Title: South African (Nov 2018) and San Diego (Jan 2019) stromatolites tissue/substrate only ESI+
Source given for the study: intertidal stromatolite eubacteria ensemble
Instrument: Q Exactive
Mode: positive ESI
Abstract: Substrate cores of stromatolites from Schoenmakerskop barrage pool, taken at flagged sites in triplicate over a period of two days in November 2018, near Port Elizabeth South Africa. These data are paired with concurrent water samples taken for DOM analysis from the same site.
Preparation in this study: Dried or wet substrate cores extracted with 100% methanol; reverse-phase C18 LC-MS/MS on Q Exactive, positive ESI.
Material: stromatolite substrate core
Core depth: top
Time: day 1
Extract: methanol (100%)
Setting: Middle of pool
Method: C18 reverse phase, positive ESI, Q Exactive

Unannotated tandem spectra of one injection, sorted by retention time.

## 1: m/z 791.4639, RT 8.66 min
97.028;0.064 / 135.164;0.047 / 143.152;0.061
146.045;0.048 / 164.055;0.058 / 321.244;0.096
489.246;0.391 / 543.295;0.163 / 755.522;0.071
791.468;1.000

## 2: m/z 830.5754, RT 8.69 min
86.096;0.031 / 142.123;0.031 / 184.073;0.064
341.186;0.029 / 349.200;0.227 / 374.684;0.037
377.164;0.031 / 401.324;0.029 / 461.252;0.136
508.727;0.032 / 743.508;1.000 / 743.640;0.066
756.533;0.040 / 830.575;0.207

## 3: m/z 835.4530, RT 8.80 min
95.086;0.044 / 121.907;0.046 / 171.004;0.053
361.016;0.058 / 489.247;0.202 / 518.555;0.055
519.294;0.133 / 539.030;0.062 / 767.472;1.000
808.870;0.057

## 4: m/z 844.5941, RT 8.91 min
140.069;0.051 / 155.922;0.044 / 319.226;0.052
347.220;0.531 / 387.251;0.066 / 441.264;0.065
459.271;0.089 / 558.193;0.044 / 618.510;0.066
699.517;0.148 / 723.517;1.000 / 727.509;0.171
757.528;0.227 / 844.592;0.107

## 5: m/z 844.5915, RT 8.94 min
140.068;0.045 / 329.211;0.032 / 347.220;0.521
361.234;0.036 / 387.250;0.079 / 441.261;0.051
459.273;0.108 / 618.512;0.035 / 699.516;0.108
723.518;1.000 / 727.513;0.221 / 741.528;0.055
757.523;0.188 / 844.592;0.104

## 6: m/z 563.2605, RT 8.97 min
111.044;0.295 / 261.222;0.021 / 267.003;0.028
285.014;0.042 / 285.242;0.056 / 420.231;0.049
421.240;0.112 / 461.196;0.029 / 476.219;0.088
477.267;0.040 / 488.220;0.033 / 503.244;0.614
535.270;1.000 / 563.265;0.586

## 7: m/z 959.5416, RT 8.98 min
402.202;0.048 / 444.212;0.168 / 507.225;0.075
545.206;0.044 / 561.199;0.047 / 563.215;0.122
565.190;0.046 / 579.211;0.059 / 589.194;0.379
607.203;0.770 / 621.221;0.164 / 639.230;1.000
639.337;0.048 / 681.241;0.243

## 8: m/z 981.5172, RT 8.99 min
432.900;0.028 / 545.205;0.105 / 561.190;0.036
567.185;1.000 / 585.195;0.113 / 589.193;0.272
611.173;0.081 / 621.221;0.155 / 629.183;0.114
643.199;0.065 / 664.939;0.031 / 671.196;0.698
703.223;0.304 / 894.810;0.030

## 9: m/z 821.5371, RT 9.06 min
85.029;0.041 / 114.101;0.033 / 198.857;0.032
248.198;0.030 / 347.220;0.315 / 464.928;0.031
497.308;0.112 / 537.301;0.035 / 565.302;0.053
581.435;0.029 / 592.334;0.032 / 659.490;0.042
793.547;0.038 / 821.537;1.000

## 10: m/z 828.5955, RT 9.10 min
85.029;0.056 / 127.951;0.025 / 184.074;0.055
308.201;0.029 / 347.220;0.333 / 459.274;0.026
480.041;0.027 / 587.427;0.040 / 642.355;0.026
741.527;1.000 / 769.524;0.033 / 770.485;0.030
828.596;0.107

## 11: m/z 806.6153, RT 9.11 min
84.081;0.023 / 144.102;0.149 / 162.113;0.040
165.127;0.023 / 236.149;0.919 / 289.216;0.047
482.383;0.115 / 500.394;0.132 / 506.347;0.152
524.359;0.311 / 788.603;1.000 / 806.614;0.024

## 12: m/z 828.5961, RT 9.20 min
85.029;0.028 / 113.060;0.032 / 173.057;0.029
184.074;0.055 / 303.205;0.028 / 347.219;0.279
459.273;0.107 / 587.428;0.052 / 725.530;0.051
741.527;1.000 / 769.519;0.050 / 785.012;0.027
828.600;0.170

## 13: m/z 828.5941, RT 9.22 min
78.068;0.043 / 184.074;0.091 / 260.072;0.057
347.220;0.253 / 459.269;0.108 / 460.443;0.053
485.253;0.055 / 525.344;0.048 / 587.432;0.068
627.312;0.057 / 651.159;0.057 / 741.526;1.000
828.600;0.229

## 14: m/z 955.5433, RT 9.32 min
113.013;0.047 / 205.868;0.051 / 387.883;0.054
513.177;0.719 / 516.302;0.047 / 523.156;0.464
555.188;0.960 / 572.190;0.655 / 595.184;0.072
609.203;0.101 / 624.165;0.055 / 627.208;1.000
645.219;0.642 / 677.247;0.236

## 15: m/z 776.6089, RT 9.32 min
84.081;0.063 / 113.060;0.038 / 144.102;0.140
162.112;0.063 / 179.143;0.041 / 184.073;0.052
236.149;0.690 / 331.263;0.141 / 428.337;0.170
446.348;0.404 / 548.395;0.073 / 566.408;0.104
689.468;0.128 / 776.604;1.000

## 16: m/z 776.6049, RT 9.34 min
84.081;0.032 / 113.059;0.020 / 144.102;0.141
162.112;0.047 / 179.143;0.034 / 184.073;0.061
236.149;0.690 / 331.264;0.142 / 428.337;0.193
446.348;0.387 / 548.395;0.050 / 566.406;0.098
689.460;0.080 / 776.603;1.000

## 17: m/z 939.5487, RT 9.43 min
197.005;0.028 / 419.173;0.030 / 449.777;0.035
497.179;0.200 / 506.045;0.027 / 524.171;0.032
556.195;1.000 / 569.205;0.082 / 597.201;0.063
629.225;0.836 / 661.251;0.095 / 836.000;0.028

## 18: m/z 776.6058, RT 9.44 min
84.081;0.041 / 144.102;0.133 / 179.144;0.040
183.878;0.030 / 184.074;0.138 / 236.149;0.650
331.264;0.125 / 428.337;0.180 / 446.347;0.327
566.404;0.064 / 689.472;0.065 / 776.604;1.000

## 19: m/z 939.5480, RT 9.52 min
497.182;0.161 / 524.165;0.033 / 556.195;1.000
569.204;0.073 / 587.212;0.026 / 597.200;0.023
629.224;0.704

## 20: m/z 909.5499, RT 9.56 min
145.901;0.063 / 154.987;0.054 / 512.223;0.119
555.236;1.000 / 599.224;0.346 / 613.564;0.068
630.245;0.077 / 631.250;0.319 / 859.625;0.068
904.531;0.066 / 909.547;0.237

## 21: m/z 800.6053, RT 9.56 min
86.097;0.101 / 140.068;0.281 / 184.073;1.000
415.282;0.053 / 490.401;0.038 / 633.597;0.043
679.527;0.302 / 713.528;0.049 / 800.594;0.145

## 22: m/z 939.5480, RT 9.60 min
496.177;0.024 / 497.182;0.153 / 524.167;0.028
556.195;1.000 / 569.203;0.053 / 629.225;0.638
661.251;0.034

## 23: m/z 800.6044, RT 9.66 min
86.097;0.091 / 125.000;0.037 / 140.068;0.326
164.966;0.037 / 184.073;1.000 / 236.875;0.034
286.998;0.035 / 415.280;0.079 / 417.298;0.058
431.980;0.043 / 456.400;0.042 / 679.527;0.466
713.530;0.110 / 800.602;0.233

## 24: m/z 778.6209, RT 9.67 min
118.086;0.263 / 160.097;0.041 / 184.074;0.236
236.150;0.066 / 252.144;0.868 / 434.363;0.043
452.371;0.058 / 496.363;0.244 / 498.378;0.100
514.373;0.432 / 516.392;0.118 / 567.724;0.039
760.613;0.043 / 778.619;1.000

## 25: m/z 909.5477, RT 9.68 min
135.148;0.051 / 226.221;0.063 / 512.215;0.142
554.229;0.104 / 555.237;1.000 / 586.254;0.073
599.227;0.261 / 631.252;0.225 / 909.544;0.188

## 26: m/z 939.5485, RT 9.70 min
497.182;0.165 / 556.195;1.000 / 569.203;0.039
574.204;0.031 / 629.225;0.690 / 661.254;0.049
767.433;0.021

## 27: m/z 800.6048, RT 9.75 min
81.070;0.034 / 86.096;0.092 / 91.864;0.043
92.972;0.031 / 140.068;0.543 / 184.073;1.000
377.304;0.046 / 415.282;0.132 / 417.296;0.081
632.273;0.036 / 679.527;0.591 / 683.523;0.042
713.530;0.100 / 738.598;0.096

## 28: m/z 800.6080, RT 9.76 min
86.097;0.055 / 125.000;0.058 / 140.068;0.532
184.073;1.000 / 415.283;0.121 / 417.297;0.116
521.299;0.049 / 633.342;0.042 / 679.526;0.698
683.521;0.062 / 696.268;0.042 / 713.535;0.152
738.599;0.066 / 800.603;0.239

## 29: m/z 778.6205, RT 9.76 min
95.085;0.040 / 100.076;0.044 / 118.086;0.242
160.097;0.029 / 184.073;0.070 / 216.123;0.031
236.149;0.048 / 252.144;0.823 / 452.373;0.064
496.362;0.202 / 498.377;0.145 / 514.372;0.392
516.390;0.115 / 778.620;1.000

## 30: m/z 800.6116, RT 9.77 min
86.097;0.123 / 125.000;0.050 / 140.068;0.619
184.073;1.000 / 415.283;0.120 / 417.298;0.093
521.298;0.071 / 522.307;0.053 / 668.196;0.052
679.527;0.632 / 683.517;0.117 / 713.536;0.179
738.604;0.076 / 800.623;0.151

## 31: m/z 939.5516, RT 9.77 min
93.064;0.042 / 163.085;0.054 / 253.009;0.049
497.182;0.179 / 554.251;0.055 / 556.195;1.000
569.200;0.091 / 629.225;0.713 / 872.533;0.054
935.821;0.059

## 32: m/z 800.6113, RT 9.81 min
86.096;0.109 / 138.015;0.041 / 140.068;0.645
184.073;1.000 / 196.963;0.045 / 254.712;0.046
381.458;0.048 / 415.282;0.153 / 438.911;0.050
679.528;0.627 / 713.534;0.176 / 738.598;0.087

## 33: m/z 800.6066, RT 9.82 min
86.097;0.078 / 86.952;0.048 / 122.058;0.049
140.068;0.700 / 184.073;1.000 / 400.797;0.058
415.281;0.125 / 417.297;0.097 / 679.527;0.898
683.523;0.096 / 713.539;0.182 / 721.089;0.057
738.592;0.066

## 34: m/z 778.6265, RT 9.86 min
100.076;0.047 / 118.086;0.204 / 160.097;0.036
184.074;0.035 / 236.150;0.074 / 252.144;0.769
452.375;0.051 / 496.363;0.211 / 498.381;0.113
514.372;0.408 / 516.388;0.136 / 691.492;0.162
704.525;0.037 / 778.622;1.000

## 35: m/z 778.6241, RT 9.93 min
118.086;0.265 / 182.198;0.042 / 236.149;0.076
252.144;0.607 / 301.236;0.054 / 451.431;0.044
496.363;0.109 / 498.378;0.062 / 514.373;0.291
516.388;0.088 / 551.782;0.045 / 621.318;0.062
691.489;0.132 / 778.623;1.000

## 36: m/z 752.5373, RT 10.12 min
252.144;0.044 / 329.107;0.051 / 341.269;0.061
363.251;0.061 / 365.265;0.078 / 437.268;0.080
651.797;0.048 / 665.474;1.000 / 678.507;0.135
752.533;0.518

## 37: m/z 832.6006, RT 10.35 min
144.102;0.117 / 197.080;0.244 / 236.149;0.674
357.293;0.050 / 432.103;0.051 / 442.157;0.054
502.351;0.118 / 519.367;0.056 / 520.364;0.218
530.391;0.063 / 533.180;0.062 / 548.394;0.077
563.761;0.061 / 832.600;1.000

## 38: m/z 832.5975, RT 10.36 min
144.102;0.127 / 197.081;0.225 / 212.162;0.055
236.150;0.729 / 364.731;0.060 / 502.352;0.122
520.362;0.234 / 548.392;0.073 / 712.839;0.054
832.598;1.000

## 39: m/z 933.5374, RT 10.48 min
91.864;0.022 / 295.145;0.054 / 499.225;0.023
527.231;0.168 / 528.237;0.034 / 542.212;0.055
555.226;0.117 / 583.219;0.141 / 587.250;0.078
597.239;0.025 / 599.215;0.043 / 615.245;1.000
719.823;0.021 / 891.526;0.139

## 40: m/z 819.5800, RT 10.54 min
197.191;0.028 / 225.262;0.032 / 247.055;0.032
577.320;0.055 / 637.217;0.041 / 722.510;0.035
751.530;0.067 / 775.558;0.101 / 801.566;0.180
819.578;1.000

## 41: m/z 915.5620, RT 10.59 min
381.740;0.038 / 439.271;0.036 / 479.214;0.041
505.225;0.037 / 506.238;0.047 / 521.217;0.212
557.725;0.045 / 565.249;0.044 / 579.260;0.995
581.242;0.075 / 607.253;0.108 / 638.275;0.223
639.281;1.000 / 915.564;0.304

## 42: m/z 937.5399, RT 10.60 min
170.216;0.067 / 373.925;0.064 / 526.199;0.121
527.198;0.168 / 528.195;0.070 / 546.068;0.071
585.247;1.000 / 586.493;0.071 / 601.228;0.897
617.259;0.164 / 629.234;0.073 / 660.242;0.223
661.250;0.327 / 834.974;0.076

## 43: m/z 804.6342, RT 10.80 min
144.102;0.159 / 217.123;0.061 / 236.149;0.836
331.263;0.160 / 369.246;0.061 / 456.369;0.231
474.379;0.376 / 498.855;0.055 / 566.398;0.163
605.029;0.062 / 802.830;0.069 / 804.637;1.000

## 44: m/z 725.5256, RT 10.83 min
82.975;0.024 / 176.132;0.030 / 236.148;0.095
375.881;0.026 / 418.243;0.029 / 469.315;0.123
474.266;0.031 / 483.293;0.197 / 623.611;0.032
725.525;1.000

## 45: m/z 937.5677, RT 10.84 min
139.119;0.031 / 291.006;0.044 / 297.160;0.080
298.166;0.047 / 529.248;0.193 / 557.241;0.133
585.235;0.135 / 589.267;0.062 / 617.261;1.000
895.551;0.088

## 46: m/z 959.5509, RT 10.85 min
502.198;0.085 / 517.226;0.053 / 520.218;0.044
523.235;0.192 / 530.184;0.043 / 545.216;1.000
563.225;0.126 / 567.229;0.061 / 599.249;0.134
605.240;0.113 / 649.228;0.630 / 681.253;0.329
718.029;0.050 / 959.554;0.312

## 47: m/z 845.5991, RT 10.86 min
420.500;0.048 / 549.287;0.056 / 566.292;0.085
567.302;0.115 / 610.085;0.057 / 758.560;0.109
789.203;0.060 / 801.570;0.122 / 827.578;0.126
845.595;1.000

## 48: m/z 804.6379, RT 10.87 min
91.864;0.063 / 144.102;0.143 / 162.114;0.060
223.150;0.076 / 236.149;0.771 / 331.265;0.081
456.368;0.174 / 474.377;0.422 / 528.129;0.079
611.690;0.062 / 637.692;0.065 / 654.875;0.064
679.841;0.064 / 804.634;1.000

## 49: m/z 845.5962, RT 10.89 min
161.206;0.046 / 532.298;0.048 / 567.299;0.073
574.526;0.046 / 758.565;0.126 / 801.569;0.126
827.582;0.186 / 845.594;1.000

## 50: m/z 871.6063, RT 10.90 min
507.275;0.163 / 514.025;0.066 / 521.293;0.096
523.304;0.063 / 533.256;0.170 / 549.324;0.079
551.299;0.353 / 577.318;0.573 / 592.271;0.093
593.274;0.193 / 594.321;0.350 / 595.327;0.833
595.475;0.056 / 871.609;1.000

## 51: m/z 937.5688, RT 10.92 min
112.115;0.048 / 297.162;0.080 / 529.245;0.153
557.240;0.101 / 585.240;0.149 / 589.262;0.093
617.261;1.000 / 779.410;0.060 / 895.552;0.138

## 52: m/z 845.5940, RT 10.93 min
75.021;0.025 / 258.144;0.036 / 416.497;0.035
545.522;0.035 / 575.614;0.036 / 577.317;0.046
629.335;0.032 / 758.570;0.069 / 801.566;0.104
827.586;0.164 / 845.594;1.000

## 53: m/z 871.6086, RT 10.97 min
489.267;0.027 / 507.277;0.097 / 521.289;0.025
523.312;0.029 / 533.257;0.085 / 549.321;0.047
551.304;0.220 / 562.302;0.027 / 577.317;0.282
592.265;0.034 / 593.273;0.101 / 594.321;0.219
595.330;0.417 / 871.610;1.000

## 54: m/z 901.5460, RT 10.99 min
81.070;0.051 / 91.864;0.045 / 328.303;0.038
479.922;0.038 / 491.206;0.058 / 521.218;0.150
565.245;1.000 / 581.239;0.120 / 607.268;0.049
624.262;0.218 / 625.266;0.917 / 668.470;0.040
780.732;0.041 / 901.547;0.320

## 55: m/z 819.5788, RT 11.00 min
91.019;0.052 / 263.074;0.053 / 286.253;0.056
289.867;0.058 / 402.959;0.057 / 419.275;0.050
445.717;0.049 / 447.263;0.052 / 541.714;0.058
630.125;0.065 / 773.580;0.065 / 775.557;0.186
801.567;0.222 / 819.577;1.000

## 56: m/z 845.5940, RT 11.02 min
134.021;0.045 / 243.066;0.040 / 282.891;0.046
290.694;0.046 / 301.314;0.052 / 348.955;0.046
463.249;0.069 / 577.317;0.058 / 787.789;0.051
801.562;0.100 / 827.582;0.195 / 845.596;1.000

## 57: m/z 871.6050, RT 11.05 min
84.966;0.023 / 158.805;0.023 / 317.181;0.022
459.214;0.032 / 461.227;0.026 / 521.293;0.026
533.254;0.209 / 551.302;0.095 / 577.319;0.117
592.269;0.098 / 593.276;0.297 / 594.321;0.137
595.327;0.267 / 871.609;1.000

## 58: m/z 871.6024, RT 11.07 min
91.863;0.035 / 231.055;0.029 / 364.327;0.035
459.220;0.047 / 533.256;0.360 / 549.321;0.043
551.303;0.130 / 577.319;0.135 / 592.271;0.185
593.275;0.594 / 594.321;0.146 / 595.330;0.242
614.526;0.039 / 871.610;1.000

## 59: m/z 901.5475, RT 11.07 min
81.070;0.043 / 83.085;0.022 / 95.086;0.021
479.208;0.036 / 491.210;0.066 / 521.219;0.133
523.237;0.035 / 551.227;0.029 / 565.245;1.000
581.241;0.129 / 624.259;0.196 / 625.266;0.847
633.884;0.022 / 901.548;0.363

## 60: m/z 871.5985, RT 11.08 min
103.952;0.036 / 121.036;0.036 / 204.191;0.037
459.219;0.050 / 533.255;0.531 / 551.305;0.047
553.284;0.039 / 577.319;0.086 / 592.266;0.253
593.276;0.850 / 594.319;0.105 / 595.325;0.198
681.454;0.043 / 871.608;1.000

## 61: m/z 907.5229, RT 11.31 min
376.066;0.061 / 470.203;0.067 / 495.166;0.112
541.208;0.117 / 553.219;0.388 / 569.204;1.000
597.196;0.180 / 621.590;0.064 / 628.213;0.075
629.226;0.337

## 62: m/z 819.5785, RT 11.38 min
138.945;0.035 / 141.936;0.040 / 250.105;0.036
303.095;0.038 / 395.766;0.037 / 398.265;0.040
417.225;0.035 / 549.289;0.051 / 640.723;0.040
775.550;0.119 / 801.570;0.157 / 819.578;1.000

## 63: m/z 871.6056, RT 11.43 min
131.850;0.032 / 474.452;0.033 / 533.254;0.130
543.874;0.032 / 592.271;0.085 / 593.275;0.246
833.064;0.038 / 871.611;1.000

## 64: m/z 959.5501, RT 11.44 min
78.051;0.045 / 251.310;0.055 / 489.192;0.058
527.209;0.108 / 545.217;0.571 / 554.648;0.056
577.244;0.193 / 621.232;1.000 / 625.046;0.055
649.229;0.282 / 803.851;0.057 / 927.352;0.054
927.522;0.327 / 927.695;0.055

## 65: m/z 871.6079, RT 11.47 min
430.229;0.035 / 461.230;0.031 / 533.255;0.122
592.272;0.039 / 593.276;0.157 / 623.838;0.031
871.610;1.000

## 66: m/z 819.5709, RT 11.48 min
171.170;0.018 / 299.867;0.017 / 337.262;0.021
523.274;0.024 / 537.303;0.100 / 546.362;0.017
549.289;0.023 / 634.238;0.018 / 775.548;0.056
801.564;0.110 / 819.572;1.000

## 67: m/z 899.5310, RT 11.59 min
91.040;0.041 / 111.117;0.048 / 216.812;0.055
219.853;0.046 / 381.444;0.048 / 409.750;0.048
489.190;0.052 / 521.221;0.139 / 563.229;1.000
581.239;0.157 / 623.250;0.615 / 829.639;0.049
899.528;0.062

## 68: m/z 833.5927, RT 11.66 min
92.895;0.031 / 153.937;0.038 / 354.303;0.037
680.513;0.037 / 789.566;0.109 / 815.577;0.110
833.593;1.000

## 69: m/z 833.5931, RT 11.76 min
220.814;0.015 / 243.238;0.017 / 321.718;0.015
451.281;0.020 / 463.251;0.028 / 489.265;0.029
534.557;0.017 / 551.305;0.043 / 577.316;0.030
761.578;0.019 / 787.582;0.024 / 789.563;0.114
815.581;0.173 / 833.594;1.000

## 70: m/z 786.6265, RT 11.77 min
85.029;0.040 / 113.060;0.060 / 124.087;0.592
395.316;0.043 / 417.297;0.127 / 419.312;0.023
430.331;0.028 / 699.553;1.000 / 712.584;0.163
786.621;0.596

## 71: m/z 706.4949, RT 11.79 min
327.078;0.116 / 383.141;0.302 / 439.203;0.534
495.266;1.000 / 551.328;0.463 / 607.391;0.490
663.454;0.301

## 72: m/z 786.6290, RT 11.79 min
83.060;0.024 / 85.028;0.025 / 113.059;0.052
123.092;0.028 / 124.087;1.000 / 395.316;0.024
417.297;0.075 / 430.328;0.025 / 699.553;0.751
712.585;0.155 / 786.621;0.451

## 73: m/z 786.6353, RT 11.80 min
113.060;0.036 / 123.091;0.025 / 124.087;1.000
417.298;0.064 / 699.553;0.437 / 712.586;0.080

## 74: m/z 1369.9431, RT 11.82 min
147.897;0.047 / 383.142;0.175 / 384.145;0.074
439.203;0.339 / 440.207;0.219 / 495.266;1.000
496.270;0.508 / 551.328;0.417 / 552.337;0.231
607.392;0.330 / 608.393;0.292 / 663.455;0.495
664.458;0.396 / 1318.228;0.049

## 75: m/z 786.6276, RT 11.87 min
85.028;0.062 / 113.060;0.084 / 124.087;0.558
142.123;0.022 / 192.135;0.021 / 313.682;0.028
389.097;0.023 / 389.264;0.022 / 417.297;0.133
430.333;0.041 / 446.360;0.030 / 699.553;1.000
712.585;0.246 / 786.622;0.617

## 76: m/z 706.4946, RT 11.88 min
91.869;0.024 / 121.109;0.021 / 139.180;0.020
178.184;0.021 / 277.307;0.023 / 327.078;0.087
383.140;0.286 / 439.203;0.494 / 445.692;0.026
495.265;1.000 / 495.339;0.047 / 551.329;0.446
607.391;0.574 / 663.454;0.324

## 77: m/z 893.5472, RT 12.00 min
481.187;0.091 / 482.190;0.161 / 510.203;0.038
538.234;0.023 / 539.242;1.000 / 555.224;0.040
583.221;0.021 / 614.239;0.136 / 615.241;0.356
893.553;0.068

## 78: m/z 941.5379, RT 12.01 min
75.875;0.050 / 349.723;0.049 / 527.205;1.000
527.325;0.059 / 559.229;0.206 / 581.237;0.357
631.217;0.134 / 663.241;0.087 / 859.534;0.091
881.520;0.164 / 941.536;0.099

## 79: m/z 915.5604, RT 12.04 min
81.070;0.058 / 521.220;0.297 / 531.234;0.080
560.201;0.094 / 579.261;0.989 / 581.242;0.088
591.258;0.216 / 607.255;0.118 / 623.246;0.097
637.251;0.064 / 638.273;0.197 / 639.283;1.000
746.344;0.062 / 915.563;0.350

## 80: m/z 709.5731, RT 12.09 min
101.071;0.696 / 110.986;0.032 / 144.102;0.061
236.150;0.219 / 237.153;0.076 / 257.221;0.031
429.341;0.045 / 447.349;0.065 / 448.737;0.039
619.026;0.042 / 709.563;1.000

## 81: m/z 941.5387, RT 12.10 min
104.136;0.032 / 135.147;0.033 / 527.205;1.000
559.231;0.198 / 581.240;0.359 / 631.216;0.181
663.238;0.089 / 859.536;0.069 / 881.520;0.159
941.540;0.130

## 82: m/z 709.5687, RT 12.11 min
101.071;0.470 / 236.149;0.168 / 237.152;0.032
373.007;0.018 / 446.348;0.026 / 447.353;0.040
481.368;0.033 / 709.562;1.000

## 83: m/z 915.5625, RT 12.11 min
81.070;0.029 / 479.201;0.031 / 505.223;0.060
506.232;0.034 / 521.218;0.235 / 537.250;0.034
579.260;1.000 / 581.239;0.119 / 607.255;0.112
623.250;0.057 / 638.274;0.215 / 639.281;0.874
857.518;0.026 / 915.562;0.366

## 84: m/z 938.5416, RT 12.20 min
188.176;0.031 / 190.960;0.026 / 513.176;0.121
525.213;0.257 / 526.203;0.024 / 527.197;0.073
555.186;0.188 / 563.095;0.024 / 585.245;0.079
586.255;0.150 / 587.797;0.029 / 601.230;1.000
628.214;0.045 / 660.245;0.045

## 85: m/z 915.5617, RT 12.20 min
505.222;0.077 / 521.218;0.230 / 533.455;0.059
535.258;0.065 / 579.260;0.932 / 581.235;0.084
607.254;0.070 / 623.251;0.091 / 638.273;0.249
639.281;1.000 / 915.560;0.447

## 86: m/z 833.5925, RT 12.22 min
105.992;0.057 / 162.059;0.047 / 289.922;0.058
377.040;0.060 / 504.706;0.065 / 550.787;0.054
638.683;0.054 / 750.581;0.060 / 789.563;0.159
815.581;0.209 / 833.592;1.000

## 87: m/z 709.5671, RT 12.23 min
101.071;0.039 / 144.102;0.053 / 236.149;0.283
237.153;0.100 / 280.050;0.053 / 350.051;0.040
709.565;1.000

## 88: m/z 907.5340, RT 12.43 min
89.941;0.052 / 107.928;0.045 / 249.279;0.048
512.218;0.192 / 555.236;1.000 / 599.226;0.220
630.244;0.060 / 631.248;0.318 / 719.239;0.056
907.531;0.173

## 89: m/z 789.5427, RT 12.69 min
104.992;0.034 / 116.993;0.032 / 120.987;0.036
202.994;0.038 / 213.087;0.031 / 221.004;0.063
250.918;0.031 / 287.196;0.185 / 389.300;0.102
459.759;0.033 / 771.533;0.055 / 789.545;1.000

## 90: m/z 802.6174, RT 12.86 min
115.845;0.054 / 140.068;0.667 / 167.790;0.055
363.652;0.061 / 417.299;0.245 / 443.938;0.060
681.543;1.000 / 685.539;0.076 / 715.544;0.135
740.617;0.153 / 767.167;0.066 / 775.650;0.065
802.611;0.443

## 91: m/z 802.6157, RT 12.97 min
99.958;0.060 / 101.873;0.063 / 117.087;0.055
140.068;0.927 / 417.297;0.266 / 681.543;1.000
685.534;0.133 / 715.551;0.213 / 740.622;0.174
802.620;0.497
